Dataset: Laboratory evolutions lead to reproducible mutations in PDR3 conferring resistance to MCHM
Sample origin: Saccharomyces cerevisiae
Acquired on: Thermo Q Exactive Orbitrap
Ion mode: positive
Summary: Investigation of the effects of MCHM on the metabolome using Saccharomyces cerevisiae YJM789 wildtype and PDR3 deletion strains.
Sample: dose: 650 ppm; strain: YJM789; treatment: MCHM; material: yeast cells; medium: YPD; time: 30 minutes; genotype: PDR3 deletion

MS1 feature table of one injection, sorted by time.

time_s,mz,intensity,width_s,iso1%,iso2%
216,94.546,6.1e5,20,-,-
216,129.139,3.7e5,7,-,-
216,652.973,2.4e5,10,120,-
216,160.181,2.0e5,10,-,-
216,242.983,1.7e5,38,-,-
216,653.050,1.7e5,4,-,-
216,172.997,1.5e5,16,-,-
216,259.154,1.3e5,36,-,-
216,147.971,1.1e5,19,-,-
216,112.113,9.8e4,6,-,-
216,189.997,9.1e4,6,-,-
216,115.051,7.8e4,13,-,-
217,73.587,7.2e5,8,-,-
217,370.177,6.0e5,7,-,-
217,176.014,1.6e5,32,-,-
217,111.024,1.5e5,10,-,-
217,197.012,1.0e5,25,-,-
217,116.002,9.6e4,10,-,-
218,91.024,8.6e5,20,-,-
218,369.927,7.8e5,6,31,-
218,492.899,3.3e5,7,73,-
218,177.967,1.4e5,34,-,-
218,413.201,1.1e5,10,-,-
219,413.965,2.4e5,12,-,-
219,161.003,1.3e5,28,-,-
219,285.958,1.0e5,8,-,-
219,236.957,8.0e4,15,-,-
220,273.949,8.1e5,30,-,-
220,83.059,7.4e5,14,-,-
220,115.076,5.7e5,135,-,-
220,110.017,3.4e5,17,-,-
220,278.196,2.2e5,41,-,-
220,414.215,2.1e5,11,-,-
220,184.486,1.0e5,5,-,-
220,373.925,1.8e6,8,32,-
220,374.176,1.4e6,6,-,-
220,498.231,6.9e5,7,77,-
220,111.024,1.7e5,6,-,-
220,281.136,1.6e5,35,-,-
220,170.981,1.0e5,26,-,-
